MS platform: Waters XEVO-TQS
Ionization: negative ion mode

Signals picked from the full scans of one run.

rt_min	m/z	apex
9.28	767.859	7.3e7
9.28	767.923	6.8e7
9.28	768.243	6.3e7
9.28	768.051	6.3e7
9.28	768.307	5.0e7
9.28	768.371	5.0e7
9.28	714.468	5.0e7
9.28	714.660	4.8e7
9.28	768.435	4.6e7
9.28	768.563	4.5e7
9.28	768.500	4.3e7
9.28	714.596	4.2e7
9.38	134.898	5.4e7
9.38	134.834	5.4e7
9.38	134.962	5.1e7
9.38	133.041	5.1e7
9.38	135.154	5.1e7
9.38	134.770	5.0e7
9.38	135.090	5.0e7
9.38	135.026	5.0e7
9.38	132.849	4.9e7
9.38	134.578	4.8e7
9.38	134.514	4.8e7
9.38	134.642	4.8e7
9.38	132.593	4.7e7
9.38	134.706	4.6e7
9.38	132.913	4.6e7
9.38	133.169	4.5e7
9.38	132.721	4.4e7
9.38	132.977	4.4e7
9.38	132.529	4.3e7
9.38	132.785	4.2e7
9.38	132.657	4.2e7
9.38	133.105	4.2e7
9.41	233.130	4.3e7
9.41	232.809	4.3e7
9.41	232.745	4.1e7
9.41	232.938	4.0e7
9.41	233.002	3.9e7
9.41	232.874	3.9e7
